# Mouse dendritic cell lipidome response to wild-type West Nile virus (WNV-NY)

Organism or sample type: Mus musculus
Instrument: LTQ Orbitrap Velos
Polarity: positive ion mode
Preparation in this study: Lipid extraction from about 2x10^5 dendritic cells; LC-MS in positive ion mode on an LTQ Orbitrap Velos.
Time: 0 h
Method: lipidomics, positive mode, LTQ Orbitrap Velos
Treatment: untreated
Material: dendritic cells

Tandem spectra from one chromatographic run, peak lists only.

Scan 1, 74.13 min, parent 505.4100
488.3603 : 100, 487.4753 : 84, 478.2953 : 5, 469.3673 : 7, 433.4176 : 17, 415.4885 : 4, 253.0544 : 7

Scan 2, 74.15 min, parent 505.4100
497.0558 : 5, 489.2341 : 8, 488.3680 : 100, 487.5363 : 98, 478.1762 : 9, 469.4880 : 6, 456.8287 : 5, 431.4366 : 6, 375.3855 : 8, 255.2846 : 5

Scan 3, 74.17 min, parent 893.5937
875.7599 : 23, 847.8546 : 6, 822.0337 : 6, 753.8885 : 9, 739.7382 : 6, 519.5735 : 100, 507.4908 : 6, 487.6673 : 6, 339.9643 : 8, 312.6961 : 6

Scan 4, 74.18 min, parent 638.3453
582.2521 : 100, 581.2495 : 16, 526.1885 : 26, 525.1838 : 9, 394.0939 : 7, 393.0901 : 8, 337.0266 : 4

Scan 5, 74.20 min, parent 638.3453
621.3109 : 19, 583.2734 : 4, 582.2506 : 100, 581.2651 : 16

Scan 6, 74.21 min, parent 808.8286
791.7645 : 67, 790.8470 : 80, 535.5919 : 87, 507.5366 : 86, 479.5331 : 86, 451.4738 : 77, 423.4259 : 100, 395.4070 : 45, 367.4324 : 55, 339.3386 : 52

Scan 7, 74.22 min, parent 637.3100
637.3118 : 39, 581.2491 : 100, 525.1852 : 19, 393.0905 : 6

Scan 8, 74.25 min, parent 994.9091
819.7236 : 49, 805.8795 : 41, 791.8051 : 65, 777.7980 : 41, 763.6919 : 45, 721.8132 : 53, 609.5638 : 93, 581.4835 : 68, 451.4954 : 100, 423.4793 : 70

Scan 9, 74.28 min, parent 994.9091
833.8546 : 61, 819.9197 : 45, 805.8744 : 47, 791.8672 : 50, 777.8265 : 48, 609.6307 : 51, 581.4919 : 95, 479.5259 : 42, 451.4785 : 100, 423.3909 : 48

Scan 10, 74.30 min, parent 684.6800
684.6800 : 100, 667.5438 : 22, 666.6487 : 23, 569.5294 : 32, 509.5982 : 10, 480.5848 : 11, 430.1448 : 15, 429.2212 : 74, 355.1433 : 14, 341.0739 : 14

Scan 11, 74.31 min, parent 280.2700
280.2666 : 100, 263.2397 : 55, 245.2291 : 34, 179.1814 : 5, 165.1655 : 5, 149.1339 : 4, 128.1083 : 5, 123.1181 : 5, 109.1024 : 7, 95.0866 : 6

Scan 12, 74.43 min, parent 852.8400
835.8286 : 56, 579.5668 : 100, 578.5682 : 27, 552.5692 : 23, 551.5413 : 46, 467.4473 : 26, 466.4773 : 32, 452.4620 : 29, 439.4903 : 24, 438.4279 : 29

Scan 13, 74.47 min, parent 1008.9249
861.9971 : 45, 833.8486 : 72, 819.9227 : 62, 805.9128 : 63, 791.8502 : 53, 777.8698 : 55, 735.7484 : 55, 651.5792 : 51, 623.6566 : 100, 595.5740 : 97

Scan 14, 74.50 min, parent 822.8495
805.7659 : 95, 551.5548 : 70, 549.5212 : 85, 535.5566 : 55, 507.5246 : 100, 479.5023 : 77, 451.4488 : 72, 437.4349 : 67, 423.3709 : 74, 353.3958 : 58

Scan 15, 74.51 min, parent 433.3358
377.0952 : 31, 321.0325 : 17, 245.0000 : 42, 210.9526 : 12, 189.1666 : 7, 149.0250 : 100, 147.1183 : 23, 109.1022 : 10, 98.9853 : 58, 95.0870 : 10

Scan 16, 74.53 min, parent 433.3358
415.3344 : 43, 377.1015 : 44, 323.0123 : 24, 321.1355 : 39, 307.1982 : 25, 289.1603 : 97, 275.2275 : 100, 141.1126 : 56, 127.0848 : 63, 85.1187 : 35

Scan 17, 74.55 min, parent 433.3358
415.3426 : 47, 377.1181 : 46, 321.0336 : 28, 307.1940 : 32, 293.2404 : 33, 289.1168 : 100, 275.1135 : 88, 141.0756 : 77, 127.0753 : 65, 85.1162 : 52

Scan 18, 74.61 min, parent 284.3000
267.1978 : 100, 266.2466 : 17, 256.3114 : 4, 249.2159 : 46, 248.1808 : 8, 247.2639 : 5, 158.1534 : 8

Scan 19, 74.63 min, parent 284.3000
267.2613 : 100, 266.2625 : 44, 249.2431 : 44, 248.2555 : 28, 247.2429 : 7

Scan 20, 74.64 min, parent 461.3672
443.4354 : 23, 321.2101 : 28, 307.2184 : 38, 303.1228 : 81, 289.0767 : 100, 155.1429 : 52, 149.0997 : 12, 141.0743 : 72, 99.0750 : 33, 85.0993 : 39

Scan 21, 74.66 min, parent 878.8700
605.5502 : 69, 604.5458 : 41, 603.5408 : 11, 579.5332 : 100, 578.5290 : 86, 577.5245 : 48, 265.2557 : 18, 109.1023 : 17, 97.1023 : 13, 95.0867 : 21

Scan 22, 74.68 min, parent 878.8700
861.7993 : 37, 605.5551 : 61, 604.5748 : 25, 579.5515 : 100, 578.5457 : 75, 577.5582 : 49, 493.4630 : 19, 465.4232 : 10, 451.4226 : 10, 423.4266 : 12

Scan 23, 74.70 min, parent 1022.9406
1005.0706 : 88, 833.8118 : 83, 819.9106 : 89, 805.7465 : 67, 791.8696 : 69, 777.8292 : 71, 749.7629 : 73, 637.6096 : 100, 609.6852 : 92, 423.4729 : 89

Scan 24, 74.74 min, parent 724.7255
707.6597 : 20, 706.6418 : 25, 507.5935 : 15, 479.5560 : 18, 465.5225 : 16, 451.5353 : 100, 437.4454 : 12, 423.4210 : 18, 339.3611 : 11, 311.2681 : 57

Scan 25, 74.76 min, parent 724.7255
707.7445 : 15, 706.7561 : 26, 507.6526 : 12, 465.4414 : 8, 451.4891 : 100, 423.4682 : 14, 339.3448 : 11, 325.3846 : 10, 311.2722 : 62, 283.2475 : 11

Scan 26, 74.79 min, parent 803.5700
786.5945 : 56, 785.8938 : 73, 784.9684 : 62, 767.6659 : 25, 731.8217 : 12, 730.6136 : 13, 283.2255 : 14, 221.1917 : 24, 220.2415 : 94, 219.0881 : 100

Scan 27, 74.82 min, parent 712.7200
695.6617 : 67, 694.6825 : 100, 509.6728 : 56, 508.6820 : 46, 481.6684 : 98, 466.5573 : 36, 452.5167 : 97, 425.5195 : 42, 299.3120 : 45, 297.3565 : 41

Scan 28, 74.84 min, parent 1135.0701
889.9613 : 13, 861.8066 : 100, 833.8011 : 49

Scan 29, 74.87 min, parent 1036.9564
1019.1200 : 76, 847.8483 : 75, 833.7615 : 98, 819.8662 : 83, 777.7302 : 80, 763.8650 : 74, 721.6268 : 72, 651.6666 : 94, 623.6866 : 100, 451.4778 : 79

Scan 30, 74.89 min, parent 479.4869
461.5006 : 4, 425.4397 : 100, 407.3914 : 15, 405.4194 : 16, 389.4553 : 6, 387.4716 : 4

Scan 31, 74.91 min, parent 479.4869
479.4883 : 15, 461.3552 : 4, 425.4450 : 100, 407.3523 : 12, 405.4332 : 18, 389.4166 : 8

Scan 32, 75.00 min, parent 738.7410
721.7357 : 37, 720.6963 : 47, 493.5547 : 22, 465.5632 : 87, 451.5207 : 100, 423.4460 : 32, 353.3695 : 29, 325.3624 : 88, 311.2946 : 38, 297.2739 : 45

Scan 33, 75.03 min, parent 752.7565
735.7620 : 71, 734.7925 : 92, 611.5267 : 50, 507.5871 : 100, 493.5047 : 41, 451.4909 : 75, 437.5243 : 33, 423.4929 : 77, 367.4038 : 57, 311.3063 : 74

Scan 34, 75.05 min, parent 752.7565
735.6854 : 43, 734.7861 : 73, 535.5382 : 25, 507.5739 : 63, 479.5044 : 100, 451.4471 : 91, 423.4216 : 90, 367.3759 : 47, 353.4224 : 25, 311.2887 : 50

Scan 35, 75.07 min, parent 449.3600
431.3567 : 85, 309.1846 : 46, 308.2508 : 28, 291.1022 : 100, 290.1063 : 97, 289.0612 : 35, 143.0655 : 27, 142.0754 : 61, 141.1205 : 68, 99.1016 : 26

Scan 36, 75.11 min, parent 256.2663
239.1290 : 35, 238.1297 : 100, 228.2606 : 20, 220.0270 : 22, 200.2399 : 32, 196.1833 : 37, 179.9752 : 47, 142.1394 : 20, 116.0919 : 27, 102.1297 : 36

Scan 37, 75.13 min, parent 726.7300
709.6943 : 57, 708.8069 : 81, 509.5701 : 48, 481.5819 : 93, 480.5587 : 65, 453.4700 : 100, 452.5305 : 69, 424.4025 : 58, 312.2674 : 54, 311.3467 : 47

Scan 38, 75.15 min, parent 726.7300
709.6980 : 74, 708.7432 : 56, 509.5686 : 57, 508.5777 : 98, 480.5103 : 100, 466.5420 : 49, 424.5027 : 45, 312.2603 : 67, 311.2885 : 47, 284.3052 : 47

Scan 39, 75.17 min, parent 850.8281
833.8696 : 84, 577.5852 : 74, 551.5299 : 54, 507.6091 : 52, 479.5600 : 61, 465.4471 : 77, 451.4404 : 100, 437.4378 : 78, 423.4241 : 79, 409.3853 : 44

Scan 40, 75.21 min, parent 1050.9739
875.9143 : 66, 861.8071 : 67, 847.7821 : 75, 791.7665 : 77, 777.7177 : 77, 665.6505 : 85, 637.5470 : 100, 609.4835 : 65, 451.4354 : 98, 423.3568 : 87

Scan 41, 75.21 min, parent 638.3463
582.2524 : 100, 581.2487 : 17, 526.1892 : 33, 525.1854 : 11, 394.0942 : 11, 393.0908 : 13, 337.0270 : 7

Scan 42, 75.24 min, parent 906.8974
906.8915 : 40, 889.8761 : 27, 633.6899 : 27, 632.7350 : 15, 622.6191 : 14, 607.6440 : 100, 606.6528 : 57, 605.6398 : 86, 604.6292 : 36, 579.6289 : 19

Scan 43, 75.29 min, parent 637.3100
637.3120 : 39, 581.2493 : 100, 525.1857 : 19, 393.0906 : 5

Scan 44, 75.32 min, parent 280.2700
280.2667 : 100, 263.2398 : 56, 245.2291 : 34, 179.1813 : 4, 165.1655 : 5, 128.1084 : 5, 123.1182 : 5, 114.0926 : 4, 109.1024 : 7, 95.0866 : 7

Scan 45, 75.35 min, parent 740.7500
723.7592 : 64, 722.6732 : 55, 481.5291 : 100, 480.5752 : 58, 467.4265 : 51, 453.4943 : 63, 452.4976 : 92, 425.5174 : 61, 424.4104 : 66, 354.4011 : 66

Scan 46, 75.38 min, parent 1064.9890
847.9004 : 47, 833.8685 : 52, 819.8223 : 55, 805.8523 : 55, 791.8951 : 73, 777.8159 : 54, 679.7026 : 99, 651.6927 : 100, 451.4328 : 60, 423.4332 : 59

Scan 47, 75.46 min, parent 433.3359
377.0955 : 33, 321.0299 : 13, 244.9996 : 44, 210.9509 : 13, 208.9553 : 9, 149.0248 : 100, 147.1182 : 18, 123.1174 : 7, 109.1023 : 7, 98.9853 : 80

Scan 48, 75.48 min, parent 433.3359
415.4127 : 45, 377.1030 : 44, 320.9140 : 34, 307.2454 : 27, 293.1377 : 43, 289.1182 : 100, 275.0471 : 88, 141.1082 : 66, 127.0583 : 70, 85.0896 : 53

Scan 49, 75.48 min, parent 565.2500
565.2545 : 100, 509.1905 : 64, 327.3403 : 74, 310.3136 : 82, 309.3296 : 35, 299.3091 : 79, 282.2822 : 83, 281.2982 : 37, 279.1175 : 30, 271.2086 : 35

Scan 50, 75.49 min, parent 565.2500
547.5735 : 15, 509.2287 : 100, 335.1310 : 17, 327.3611 : 19, 310.2618 : 10, 309.3108 : 52, 299.2654 : 17, 282.2279 : 11, 281.2792 : 53, 271.2020 : 11

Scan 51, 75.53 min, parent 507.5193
489.4195 : 7, 453.4884 : 100, 435.4203 : 14, 433.4523 : 18, 417.4254 : 8

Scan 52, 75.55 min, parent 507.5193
507.5181 : 15, 489.4126 : 7, 453.4792 : 100, 435.5080 : 10, 417.4889 : 6, 415.4529 : 4

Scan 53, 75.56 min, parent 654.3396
635.6083 : 60, 617.6270 : 54, 602.8676 : 51, 496.1267 : 52, 393.1369 : 63, 327.9666 : 46, 311.2989 : 100, 262.9408 : 47, 222.8988 : 51, 112.9500 : 52

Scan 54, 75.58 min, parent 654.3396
637.3477 : 100, 636.4268 : 10

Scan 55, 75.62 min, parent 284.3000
267.2484 : 100, 266.2644 : 56, 249.2448 : 53, 248.2385 : 29, 247.2586 : 9

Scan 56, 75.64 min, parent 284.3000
267.2575 : 100, 266.1871 : 42, 256.3045 : 8, 249.2069 : 43, 248.2428 : 21, 247.3001 : 5, 170.1812 : 5

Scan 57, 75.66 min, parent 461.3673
443.4556 : 37, 389.4673 : 9, 321.2119 : 27, 307.2074 : 38, 303.2084 : 84, 289.1231 : 100, 155.1052 : 64, 149.0154 : 19, 141.0405 : 60, 99.0771 : 43

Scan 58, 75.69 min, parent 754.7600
509.5189 : 84, 480.4911 : 68, 453.4679 : 77, 452.4488 : 69, 425.4818 : 53, 424.5034 : 100, 423.4772 : 50, 368.3146 : 48, 340.3301 : 66, 312.2332 : 62

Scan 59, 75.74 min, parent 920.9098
903.0427 : 100, 857.9990 : 37, 669.5250 : 96, 668.5468 : 71, 663.6588 : 49, 649.6658 : 77, 622.5411 : 34, 535.6493 : 69, 437.4760 : 35, 311.3668 : 51

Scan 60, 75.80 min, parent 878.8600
861.9233 : 100, 861.0609 : 62, 605.6886 : 61, 579.5673 : 54, 577.5652 : 66, 551.7021 : 26, 507.7364 : 50, 465.5319 : 54, 437.4992 : 83, 423.4891 : 69

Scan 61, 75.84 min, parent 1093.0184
889.9266 : 45, 875.8479 : 49, 861.9336 : 53, 833.8795 : 56, 819.7861 : 52, 707.6758 : 100, 679.5558 : 67, 651.5842 : 60, 479.5177 : 44, 451.4364 : 58

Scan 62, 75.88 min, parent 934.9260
916.8774 : 100, 663.7594 : 74, 662.7189 : 94, 661.8503 : 72, 650.7755 : 87, 635.7217 : 92, 549.5295 : 51, 521.5590 : 61, 507.6165 : 51, 437.4473 : 46

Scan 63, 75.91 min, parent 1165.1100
1147.2263 : 6, 919.8364 : 7, 891.9084 : 92, 890.9087 : 50, 889.9629 : 9, 863.8405 : 100, 862.8507 : 64, 861.9080 : 10

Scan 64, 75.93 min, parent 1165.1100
1147.4286 : 5, 919.8943 : 6, 892.0144 : 90, 890.9241 : 43, 889.9231 : 8, 863.8835 : 100, 862.9099 : 61, 861.9116 : 11

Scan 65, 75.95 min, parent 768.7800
509.6212 : 60, 508.5684 : 46, 480.5539 : 79, 453.5449 : 93, 452.4469 : 100, 451.5342 : 47, 382.4233 : 45, 354.3041 : 71, 353.3422 : 49, 326.3158 : 54

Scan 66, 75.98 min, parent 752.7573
563.7314 : 30, 535.6104 : 54, 507.5556 : 100, 493.5652 : 30, 479.5621 : 100, 451.5009 : 41, 367.3875 : 31, 339.3884 : 38, 311.2720 : 74, 283.2418 : 54

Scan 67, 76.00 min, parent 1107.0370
875.9823 : 25, 861.9402 : 49, 847.9597 : 24, 833.8550 : 100, 819.8776 : 21, 805.8297 : 51, 749.7610 : 25, 721.7637 : 27, 693.7213 : 30, 451.4618 : 20

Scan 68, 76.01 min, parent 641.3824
536.3446 : 73, 478.3780 : 89, 412.7780 : 63, 404.8362 : 67, 281.7263 : 80, 210.1351 : 75, 109.1033 : 77, 97.1020 : 100

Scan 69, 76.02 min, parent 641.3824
624.4840 : 100, 623.6384 : 80, 622.6757 : 44, 585.3934 : 50, 584.3705 : 22, 565.4943 : 16, 435.3134 : 14, 388.1933 : 14, 340.1092 : 19, 194.9879 : 75

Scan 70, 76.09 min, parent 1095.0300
1077.1536 : 100, 849.0739 : 35, 821.8521 : 35, 779.7661 : 44, 736.8414 : 35, 708.7781 : 67, 680.8724 : 39, 679.8804 : 38, 653.6602 : 45, 652.6334 : 48

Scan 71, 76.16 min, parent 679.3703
662.6312 : 100, 661.6894 : 91, 660.8035 : 51, 651.0514 : 18, 623.4700 : 62, 621.3266 : 17, 619.8258 : 32, 579.1112 : 15, 423.3293 : 42, 381.3532 : 15

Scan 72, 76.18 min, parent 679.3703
662.5472 : 100, 661.6505 : 85, 660.6531 : 18, 633.3665 : 13, 623.2905 : 19, 607.5768 : 13, 536.0068 : 20, 465.4525 : 13, 451.4351 : 13, 423.1042 : 28

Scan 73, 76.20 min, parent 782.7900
481.5208 : 66, 480.5334 : 63, 453.5235 : 74, 425.4942 : 44, 424.4554 : 100, 397.4593 : 46, 396.4380 : 85, 368.3558 : 93, 367.4223 : 45, 340.3513 : 53

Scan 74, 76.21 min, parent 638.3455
582.2521 : 100, 581.2483 : 15, 526.1886 : 28, 525.1854 : 8, 394.0944 : 7, 393.0907 : 9, 337.0268 : 4

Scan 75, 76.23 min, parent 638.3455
621.5532 : 10, 620.9229 : 4, 583.2624 : 5, 582.2725 : 100, 581.2670 : 14

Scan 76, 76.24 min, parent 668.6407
623.3182 : 100, 577.7889 : 59, 544.9243 : 56, 518.3328 : 65, 397.8042 : 53, 394.7437 : 60, 388.1805 : 64, 376.4313 : 60, 311.2973 : 81, 97.0653 : 58

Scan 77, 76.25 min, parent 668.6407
651.5723 : 59, 650.5609 : 70, 640.3563 : 15, 639.3439 : 19, 633.5277 : 14, 623.3122 : 100, 622.4449 : 19, 613.1898 : 14, 369.3491 : 10, 311.3347 : 10

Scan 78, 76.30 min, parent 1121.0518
861.8448 : 82, 847.9463 : 77, 833.8423 : 60, 819.8390 : 69, 805.8760 : 75, 735.6530 : 100, 707.7306 : 89, 679.6802 : 62, 479.5040 : 74, 423.4269 : 62

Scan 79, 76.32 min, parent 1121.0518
847.8485 : 59, 833.8625 : 61, 819.8367 : 69, 805.7849 : 53, 763.7991 : 59, 735.7598 : 100, 707.6484 : 93, 679.6035 : 54, 451.4834 : 55, 423.4981 : 65

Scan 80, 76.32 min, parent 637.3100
637.3119 : 39, 581.2492 : 100, 525.1855 : 18, 393.0906 : 6

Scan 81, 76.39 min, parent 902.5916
885.8197 : 40, 884.7844 : 65, 842.9014 : 22, 810.0582 : 13, 790.9725 : 16, 636.1813 : 23, 603.6398 : 100, 552.3279 : 19, 551.4539 : 19, 522.6115 : 16

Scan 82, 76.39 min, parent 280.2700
280.2667 : 100, 263.2398 : 75, 245.2292 : 50, 165.1656 : 8, 149.1341 : 7, 128.1084 : 9, 123.1182 : 9, 114.0926 : 7, 109.1024 : 12, 95.0866 : 13

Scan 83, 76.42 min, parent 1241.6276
1224.1554 : 56, 1223.2363 : 100, 1214.9717 : 5, 1182.6426 : 5, 1171.0488 : 4, 1111.3297 : 7, 1059.6083 : 4, 921.8015 : 4, 914.9604 : 6, 845.7852 : 5

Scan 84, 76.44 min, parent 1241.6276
1224.2582 : 76, 1223.1112 : 100, 1206.3682 : 6, 1205.2244 : 7, 1115.2950 : 12, 1114.3357 : 8, 984.2308 : 11, 893.6062 : 7, 624.9222 : 8, 497.9683 : 10

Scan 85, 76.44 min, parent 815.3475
654.7471 : 4, 195.0379 : 80, 184.0751 : 100, 137.1335 : 6, 123.1183 : 7, 116.9692 : 23, 111.1175 : 6, 109.1021 : 9, 97.1021 : 10, 95.0866 : 10

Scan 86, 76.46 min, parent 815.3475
798.7694 : 13, 797.8832 : 100, 796.9642 : 54, 779.9041 : 20, 703.7568 : 11, 533.4784 : 8, 479.6596 : 15, 219.2361 : 10, 194.9925 : 96, 184.1480 : 24

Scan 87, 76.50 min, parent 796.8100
523.5707 : 65, 509.5822 : 53, 481.5308 : 100, 480.4931 : 90, 453.4756 : 53, 452.4768 : 67, 424.4814 : 52, 382.3720 : 52, 354.3433 : 66, 353.4139 : 50

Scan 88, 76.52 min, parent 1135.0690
889.8239 : 40, 861.7990 : 100, 847.8322 : 22, 833.8440 : 77, 777.6743 : 21, 749.7419 : 40, 721.7128 : 41, 693.6455 : 29, 451.4551 : 39, 423.4829 : 26

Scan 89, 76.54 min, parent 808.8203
535.5891 : 30, 507.5658 : 21, 493.5427 : 15, 479.5467 : 49, 465.5099 : 13, 451.5019 : 60, 423.4532 : 100, 395.4344 : 45, 367.3407 : 29, 311.3187 : 10

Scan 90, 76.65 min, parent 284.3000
267.2654 : 100, 266.1968 : 38, 256.2406 : 9, 249.2776 : 51, 248.2547 : 21, 247.2808 : 8, 200.2148 : 4, 158.1786 : 9

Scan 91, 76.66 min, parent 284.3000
267.3251 : 100, 266.2823 : 28, 249.2935 : 48, 248.2965 : 13, 247.2827 : 8, 178.2198 : 4, 158.1529 : 6

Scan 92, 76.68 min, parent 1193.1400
919.8834 : 35, 918.9055 : 18, 918.0089 : 4, 891.8804 : 100, 890.9044 : 64, 889.8721 : 12

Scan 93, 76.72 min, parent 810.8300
537.6063 : 37, 508.6027 : 44, 481.5451 : 52, 480.5418 : 68, 453.5089 : 47, 452.4929 : 67, 451.5498 : 32, 424.4885 : 100, 396.4362 : 47, 368.4074 : 48

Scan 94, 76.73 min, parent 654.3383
654.3377 : 61, 642.4260 : 21, 637.3170 : 31, 598.2874 : 59, 581.2525 : 48, 370.1926 : 41, 369.1894 : 100, 313.1231 : 25, 307.2292 : 20, 229.1022 : 19

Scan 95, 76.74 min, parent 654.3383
637.4708 : 100, 636.8618 : 18

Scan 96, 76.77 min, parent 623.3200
567.2694 : 100, 566.2795 : 27, 511.2304 : 34, 510.1986 : 21, 434.1884 : 15, 433.2149 : 9, 417.1398 : 85, 361.1407 : 14, 336.2313 : 11, 335.2672 : 9

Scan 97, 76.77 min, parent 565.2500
565.2551 : 26, 509.1899 : 32, 335.1803 : 17, 327.3402 : 90, 310.3137 : 100, 309.3297 : 42, 299.3088 : 90, 282.2821 : 95, 281.2982 : 42, 279.1171 : 18

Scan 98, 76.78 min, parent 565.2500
547.6949 : 36, 510.6743 : 12, 509.2369 : 100, 335.1822 : 13, 327.4041 : 37, 310.3370 : 20, 309.2996 : 98, 299.3524 : 33, 282.3329 : 29, 281.2851 : 99

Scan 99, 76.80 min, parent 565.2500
547.5531 : 4, 509.2660 : 100, 453.1047 : 7, 335.1619 : 16, 327.3398 : 6, 309.3336 : 15, 281.3006 : 14, 279.0816 : 5, 271.1924 : 10

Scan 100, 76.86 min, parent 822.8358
551.5825 : 19, 535.6952 : 26, 507.5556 : 74, 479.5348 : 100, 465.4969 : 42, 451.5097 : 85, 437.4794 : 53, 423.4698 : 61, 395.4312 : 27, 353.3718 : 39
